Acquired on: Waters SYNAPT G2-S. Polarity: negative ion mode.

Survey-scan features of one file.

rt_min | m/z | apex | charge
8.43 | 177.903 | 2.1e2 | -
8.43 | 191.945 | 2.0e2 | -
8.43 | 479.779 | 1.8e2 | -
8.45 | 328.902 | 4.7e2 | -
8.45 | 369.049 | 2.5e2 | -
8.45 | 339.911 | 2.0e2 | -
8.47 | 312.171 | 6.5e2 | -
8.47 | 393.167 | 1.9e2 | -
8.47 | 247.893 | 1.8e2 | -
8.48 | 310.930 | 4.8e2 | -
8.48 | 291.880 | 4.3e2 | -
8.48 | 340.860 | 3.4e2 | -
8.48 | 329.835 | 2.2e2 | -
8.48 | 166.910 | 2.1e2 | -
8.50 | 327.217 | 3.8e2 | -
8.52 | 322.887 | 5.0e2 | -
8.52 | 240.911 | 4.7e2 | -
8.52 | 340.201 | 3.8e2 | -
8.52 | 150.915 | 3.5e2 | -
8.52 | 168.989 | 2.0e2 | -
8.54 | 158.977 | 4.2e2 | -
8.54 | 149.907 | 3.9e2 | -
8.54 | 336.855 | 3.0e2 | -
8.56 | 190.928 | 3.5e2 | -
8.56 | 271.063 | 3.2e2 | -
8.56 | 297.153 | 2.5e2 | -
8.56 | 245.896 | 1.8e2 | -
8.58 | 356.827 | 2.8e2 | -
8.59 | 271.873 | 3.7e2 | -
8.59 | 330.835 | 3.1e2 | -
8.59 | 371.243 | 3.0e2 | -
8.59 | 217.854 | 2.3e2 | -
8.59 | 189.932 | 2.1e2 | -
8.59 | 221.877 | 1.5e2 | -
8.61 | 381.233 | 5.7e2 | -
8.61 | 316.947 | 3.6e2 | -
8.63 | 146.923 | 4.4e2 | -
8.63 | 246.884 | 4.4e2 | -
8.63 | 381.229 | 4.0e2 | -
8.63 | 145.940 | 3.4e2 | -
8.63 | 163.941 | 3.0e2 | -
8.63 | 218.981 | 2.3e2 | -
8.63 | 682.295 | 2.2e2 | -
8.64 | 321.209 | 3.7e2 | -
8.64 | 184.950 | 1.6e2 | -
8.66 | 404.842 | 2.0e2 | -
8.66 | 330.901 | 1.3e2 | -
8.68 | 240.907 | 2.1e2 | -
8.72 | 277.143 | 4.4e2 | -
8.74 | 206.898 | 2.4e2 | -
8.74 | 178.949 | 2.1e2 | -
8.74 | 309.854 | 2.1e2 | -
8.76 | 291.882 | 3.3e2 | -
8.76 | 294.833 | 2.6e2 | -
8.76 | 288.937 | 2.2e2 | -
8.76 | 235.910 | 1.7e2 | -
8.78 | 104.928 | 2.1e2 | -
8.78 | 218.852 | 1.7e2 | -
8.78 | 166.911 | 1.6e2 | -
8.80 | 231.930 | 3.5e2 | -
8.80 | 379.159 | 2.8e2 | -
8.80 | 114.987 | 2.7e2 | -
8.80 | 324.881 | 2.1e2 | -
8.81 | 299.222 | 5.0e2 | -
8.81 | 356.826 | 2.5e2 | -
8.81 | 255.196 | 2.1e2 | -
8.81 | 378.924 | 1.7e2 | -
8.81 | 266.827 | 1.3e2 | -
8.83 | 239.066 | 3.3e2 | -
8.83 | 203.936 | 2.7e2 | -
8.83 | 481.255 | 1.8e2 | -
8.83 | 339.911 | 1.2e2 | -
8.85 | 194.924 | 3.3e2 | -
8.85 | 681.312 | 3.0e2 | -
8.85 | 200.859 | 3.0e2 | -
8.85 | 297.152 | 2.6e2 | -
8.85 | 404.840 | 2.6e2 | -
8.87 | 353.201 | 3.7e2 | -
8.91 | 866.507 | 4.0e2 | -
8.92 | 118.926 | 5.4e2 | -
8.92 | 256.848 | 3.1e2 | -
8.92 | 117.935 | 2.1e2 | -
8.94 | 269.210 | 4.2e2 | -
8.94 | 180.973 | 4.2e2 | -
8.94 | 190.926 | 2.5e2 | -
8.94 | 271.872 | 1.8e2 | -
8.96 | 218.983 | 2.6e2 | -
8.96 | 154.947 | 2.6e2 | -
8.96 | 395.245 | 1.7e2 | -
8.96 | 307.891 | 1.5e2 | -
8.96 | 200.988 | 1.4e2 | -
8.97 | 328.903 | 5.8e2 | -
8.97 | 335.225 | 3.2e2 | -
8.97 | 817.502 | 2.7e2 | -
8.97 | 313.240 | 2.7e2 | -
8.97 | 230.891 | 2.0e2 | -
8.97 | 266.148 | 1.7e2 | -
8.97 | 262.911 | 1.7e2 | -
8.99 | 146.934 | 3.0e2 | -
8.99 | 365.883 | 2.4e2 | -
8.99 | 337.201 | 2.3e2 | -
9.01 | 295.226 | 3.8e2 | -
9.01 | 396.890 | 3.0e2 | -
9.01 | 102.949 | 2.1e2 | -
9.02 | 100.926 | 2.7e2 | -
9.04 | 240.906 | 2.1e2 | -
9.04 | 354.832 | 1.8e2 | -
9.06 | 378.918 | 4.2e2 | -
9.06 | 118.932 | 2.6e2 | -
9.07 | 297.153 | 3.9e2 | -
9.07 | 322.884 | 3.9e2 | -
9.09 | 118.926 | 4.4e2 | -
9.09 | 238.836 | 2.0e2 | -
9.09 | 291.884 | 1.9e2 | -
9.10 | 283.083 | 2.7e2 | -
9.10 | 189.931 | 2.7e2 | -
9.10 | 330.899 | 2.7e2 | -
9.10 | 328.062 | 2.6e2 | -
9.10 | 431.194 | 2.2e2 | -
9.10 | 121.030 | 1.4e2 | -
9.14 | 144.922 | 5.5e2 | -
9.14 | 190.928 | 3.1e2 | -
9.14 | 218.853 | 2.1e2 | -
9.16 | 304.914 | 6.1e2 | -
9.16 | 279.162 | 2.0e2 | -
9.16 | 356.830 | 1.8e2 | -
9.16 | 176.960 | 1.2e2 | -
9.18 | 114.934 | 4.7e2 | -
9.18 | 180.973 | 4.6e2 | -
9.18 | 199.850 | 4.0e2 | -
9.18 | 104.928 | 2.1e2 | -
9.19 | 310.931 | 6.0e2 | -
9.19 | 321.209 | 3.5e2 | -
9.21 | 342.872 | 3.2e2 | -
9.21 | 447.249 | 2.0e2 | -
9.22 | 267.197 | 2.3e2 | -
9.22 | 384.932 | 2.0e2 | -
9.22 | 397.224 | 1.4e2 | -
9.24 | 817.511 | 2.9e2 | -
9.24 | 342.853 | 2.3e2 | -
9.25 | 354.203 | 3.4e2 | -
9.25 | 261.855 | 2.2e2 | -
9.26 | 520.266 | 4.8e2 | -
9.26 | 243.196 | 4.0e2 | -
9.26 | 393.170 | 2.6e2 | -
9.26 | 276.883 | 2.1e2 | -
9.28 | 313.239 | 6.2e2 | -
9.28 | 187.943 | 3.2e2 | -
9.28 | 158.978 | 2.7e2 | -
9.28 | 262.912 | 2.3e2 | -
9.28 | 163.942 | 1.9e2 | -
9.28 | 692.539 | 1.9e2 | -
9.30 | 248.960 | 5.5e2 | -
9.30 | 398.884 | 1.4e2 | -
9.31 | 315.253 | 3.2e2 | -
9.33 | 269.212 | 4.8e2 | -
9.33 | 566.345 | 4.2e2 | -
9.33 | 723.344 | 3.9e2 | -
9.33 | 407.187 | 2.8e2 | -
9.33 | 404.840 | 1.5e2 | -
9.35 | 340.203 | 4.6e2 | -
9.35 | 260.916 | 4.4e2 | -
9.35 | 322.890 | 4.4e2 | -
9.35 | 200.858 | 2.0e2 | -
9.36 | 101.941 | 5.6e2 | -
9.36 | 381.229 | 2.3e2 | -
9.36 | 150.915 | 1.8e2 | -
9.38 | 194.924 | 3.5e2 | -
9.39 | 271.228 | 3.5e2 | -
9.39 | 395.245 | 2.6e2 | -
9.39 | 187.098 | 1.9e2 | -
9.40 | 248.960 | 6.1e2 | -
9.42 | 176.858 | 3.1e2 | -
9.43 | 256.846 | 2.8e2 | -
9.43 | 218.984 | 2.7e2 | -
9.43 | 317.881 | 1.6e2 | -
9.45 | 817.499 | 4.0e2 | -
9.45 | 189.932 | 2.8e2 | -
9.46 | 365.220 | 4.5e2 | -
9.46 | 332.881 | 2.0e2 | -
9.47 | 242.176 | 3.4e2 | -
9.47 | 465.305 | 2.1e2 | -
9.47 | 114.989 | 1.7e2 | -
9.49 | 134.894 | 4.5e2 | -
9.49 | 187.942 | 4.0e2 | -
9.49 | 307.156 | 1.6e2 | -
9.49 | 362.876 | 1.5e2 | -
9.50 | 360.087 | 2.7e2 | -
9.50 | 447.252 | 2.5e2 | -
9.50 | 136.894 | 2.2e2 | -
9.50 | 269.217 | 2.2e2 | -
9.50 | 868.509 | 2.2e2 | -
9.53 | 977.764 | 5.5e2 | -
9.53 | 398.889 | 2.1e2 | -
9.53 | 265.826 | 2.0e2 | -
9.53 | 950.734 | 1.8e2 | -
9.53 | 328.065 | 1.4e2 | -
9.54 | 311.165 | 6.2e2 | -
9.54 | 326.187 | 5.0e2 | -
9.54 | 316.947 | 3.2e2 | -
9.54 | 763.575 | 2.5e2 | -
9.54 | 788.542 | 1.7e2 | -
9.58 | 328.904 | 5.5e2 | -
9.58 | 492.986 | 3.1e2 | -
9.58 | 158.978 | 2.6e2 | -
9.58 | 194.082 | 2.6e2 | -
9.58 | 977.782 | 2.4e2 | -
9.58 | 817.509 | 2.3e2 | -
9.58 | 193.995 | 1.6e2 | -
9.58 | 342.851 | 1.6e2 | -
9.59 | 431.194 | 4.6e2 | -
9.59 | 321.209 | 3.9e2 | -
9.59 | 396.889 | 3.1e2 | -
9.61 | 328.899 | 3.8e2 | -
9.61 | 271.227 | 3.5e2 | -
9.61 | 190.932 | 2.6e2 | -
9.61 | 354.201 | 2.4e2 | -
9.62 | 102.933 | 4.1e2 | -
9.62 | 421.187 | 2.1e2 | -
9.62 | 340.864 | 1.8e2 | -
9.64 | 978.771 | 2.8e2 | -
9.65 | 246.885 | 2.8e2 | -
9.67 | 187.096 | 3.8e2 | -
9.67 | 351.219 | 2.9e2 | -
9.67 | 481.259 | 1.7e2 | -
9.68 | 269.212 | 5.9e2 | -
9.68 | 509.223 | 3.0e2 | -
9.68 | 396.893 | 2.6e2 | -
9.68 | 240.912 | 2.0e2 | -
9.70 | 395.245 | 4.0e2 | -
9.70 | 322.885 | 3.7e2 | -
9.70 | 866.497 | 3.7e2 | -
9.70 | 191.918 | 2.2e2 | -
9.72 | 295.230 | 4.5e2 | -
9.72 | 196.904 | 2.0e2 | -
9.73 | 101.934 | 2.6e2 | -
9.73 | 316.950 | 2.5e2 | -
9.75 | 707.531 | 3.8e2 | -
9.75 | 307.158 | 2.6e2 | -
9.75 | 100.926 | 2.6e2 | -
9.76 | 283.227 | 3.9e2 | -
9.76 | 268.867 | 2.9e2 | -
9.76 | 154.946 | 1.5e2 | -
9.78 | 146.938 | 3.8e2 | -
9.78 | 168.989 | 3.5e2 | -
9.78 | 695.361 | 2.6e2 | -
9.78 | 199.850 | 2.0e2 | -
9.78 | 206.897 | 1.9e2 | -
9.79 | 933.489 | 1.7e2 | -
9.80 | 300.263 | 4.3e2 | -
9.80 | 335.227 | 3.6e2 | -
9.80 | 979.777 | 1.9e2 | -
9.80 | 384.935 | 1.5e2 | -
9.82 | 340.859 | 3.0e2 | -
9.82 | 289.888 | 1.8e2 | -
9.83 | 135.970 | 5.2e2 | -
9.83 | 447.252 | 3.8e2 | -
9.83 | 101.940 | 3.6e2 | -
9.83 | 136.891 | 2.7e2 | -
9.83 | 738.357 | 1.9e2 | -
9.85 | 925.730 | 3.6e2 | -
9.85 | 262.911 | 3.0e2 | -
9.85 | 283.080 | 2.5e2 | -
9.86 | 492.992 | 2.1e2 | -
9.86 | 342.851 | 1.9e2 | -
9.86 | 150.917 | 1.8e2 | -
9.87 | 190.929 | 2.6e2 | -
9.87 | 325.201 | 2.4e2 | -
9.87 | 363.222 | 2.2e2 | -
9.87 | 645.535 | 2.1e2 | -
9.87 | 341.196 | 1.9e2 | -
9.87 | 949.732 | 1.6e2 | -
9.89 | 295.228 | 4.9e2 | -
9.89 | 817.499 | 4.6e2 | -
9.89 | 242.175 | 2.8e2 | -
9.89 | 200.880 | 2.5e2 | -
9.89 | 867.525 | 1.6e2 | -
9.89 | 681.298 | 1.6e2 | -
9.90 | 297.243 | 4.8e2 | -
9.90 | 200.858 | 4.2e2 | -
9.90 | 952.768 | 2.1e2 | -
9.90 | 218.981 | 2.0e2 | -
9.92 | 194.924 | 5.0e2 | -
9.92 | 465.302 | 2.7e2 | -
9.92 | 393.169 | 2.7e2 | -
9.92 | 351.218 | 2.1e2 | -
9.92 | 425.254 | 2.1e2 | -
9.92 | 158.977 | 2.0e2 | -
9.92 | 354.829 | 1.9e2 | -
9.94 | 342.870 | 2.7e2 | -
9.94 | 312.170 | 2.4e2 | -
9.94 | 187.099 | 2.3e2 | -
9.94 | 338.207 | 1.5e2 | -
9.95 | 262.912 | 3.5e2 | -
9.95 | 316.946 | 3.3e2 | -
9.95 | 411.242 | 3.1e2 | -
9.95 | 818.502 | 2.4e2 | -
9.96 | 248.962 | 5.7e2 | -
9.96 | 768.503 | 2.7e2 | -
9.96 | 148.919 | 2.1e2 | -
9.98 | 788.544 | 2.6e2 | -
9.98 | 926.725 | 2.0e2 | -
9.99 | 767.517 | 2.9e2 | -
9.99 | 957.579 | 2.8e2 | -
9.99 | 157.011 | 2.5e2 | -
10.03 | 768.495 | 6.5e2 | -
10.03 | 952.744 | 4.5e2 | 1
10.03 | 180.972 | 4.0e2 | -
10.03 | 294.182 | 1.3e2 | -
10.06 | 326.187 | 4.8e2 | -
10.06 | 297.149 | 3.3e2 | -
10.06 | 395.245 | 2.8e2 | -
10.08 | 692.533 | 1.5e2 | -
10.09 | 975.751 | 3.9e2 | -
10.09 | 231.931 | 3.2e2 | -
10.09 | 339.213 | 3.2e2 | -
10.09 | 150.916 | 1.9e2 | -
10.09 | 991.742 | 1.4e2 | -
10.11 | 763.573 | 2.4e2 | -
10.11 | 183.010 | 2.1e2 | -
10.11 | 805.627 | 1.9e2 | -
10.12 | 977.789 | 3.0e2 | -
10.12 | 800.491 | 3.0e2 | -
10.12 | 396.895 | 2.5e2 | -
10.12 | 951.774 | 2.1e2 | -
10.12 | 958.583 | 1.5e2 | -
10.14 | 250.144 | 5.2e2 | -
10.14 | 447.254 | 3.5e2 | -
10.14 | 218.853 | 2.9e2 | -
10.14 | 249.148 | 2.7e2 | -
10.15 | 957.567 | 3.7e2 | -
10.15 | 841.504 | 2.7e2 | -
10.15 | 980.779 | 2.3e2 | -
10.15 | 911.578 | 1.6e2 | -
10.16 | 303.232 | 4.4e2 | -
10.16 | 335.225 | 3.0e2 | -
10.16 | 326.183 | 2.0e2 | -
10.16 | 365.174 | 1.5e2 | -
10.18 | 328.902 | 5.6e2 | -
10.18 | 342.870 | 1.5e2 | -
10.19 | 925.720 | 3.0e2 | -
10.19 | 297.159 | 1.9e2 | -
10.19 | 976.759 | 1.8e2 | -
10.20 | 340.200 | 4.8e2 | -
10.20 | 100.926 | 1.7e2 | -
10.22 | 297.241 | 6.5e2 | -
10.22 | 817.502 | 6.0e2 | -
10.22 | 260.915 | 5.8e2 | -
10.22 | 316.947 | 3.3e2 | -
10.22 | 330.900 | 3.1e2 | -
10.22 | 303.229 | 2.4e2 | -
10.22 | 865.537 | 2.0e2 | -
10.23 | 645.529 | 3.4e2 | -
10.23 | 340.858 | 2.5e2 | -
10.23 | 315.257 | 1.1e2 | -
10.25 | 957.578 | 2.5e2 | -
10.25 | 274.884 | 2.4e2 | -
10.26 | 200.857 | 2.9e2 | -
10.26 | 979.761 | 2.3e2 | -
10.28 | 328.063 | 4.2e2 | -
10.28 | 342.854 | 2.4e2 | -
10.29 | 495.205 | 3.6e2 | -
10.29 | 950.742 | 2.4e2 | -
10.29 | 594.318 | 2.3e2 | -
10.29 | 599.378 | 1.9e2 | -
10.30 | 309.145 | 6.1e2 | -
10.30 | 340.203 | 4.0e2 | -
10.30 | 752.528 | 2.6e2 | -
10.30 | 933.726 | 2.4e2 | -
10.30 | 194.081 | 2.4e2 | -
10.30 | 951.728 | 1.9e2 | -
10.32 | 621.013 | 5.5e2 | -
10.32 | 309.151 | 3.6e2 | -
10.32 | 187.097 | 3.6e2 | -
10.32 | 283.264 | 1.9e2 | -
10.34 | 309.143 | 3.4e2 | -
10.34 | 713.412 | 2.5e2 | -
10.34 | 104.928 | 1.7e2 | -
10.35 | 949.732 | 3.6e2 | -
10.35 | 326.184 | 3.0e2 | -
10.35 | 281.248 | 2.8e2 | -
10.35 | 800.490 | 1.6e2 | -
10.36 | 216.854 | 6.3e2 | -
10.36 | 568.363 | 5.1e2 | -
10.36 | 242.177 | 3.7e2 | -
10.36 | 157.012 | 2.7e2 | -
10.36 | 718.574 | 2.6e2 | -
10.36 | 354.203 | 2.2e2 | -
10.36 | 976.749 | 2.0e2 | -
10.38 | 347.219 | 4.3e2 | -
10.38 | 194.908 | 4.0e2 | -
10.38 | 171.102 | 3.2e2 | -
10.38 | 801.499 | 2.6e2 | -
10.38 | 311.221 | 2.4e2 | -
10.38 | 818.505 | 2.1e2 | -
10.39 | 427.162 | 4.8e2 | -
10.39 | 145.930 | 4.0e2 | -
10.39 | 692.539 | 3.1e2 | -
10.39 | 883.539 | 2.4e2 | -
10.41 | 867.510 | 5.0e2 | -
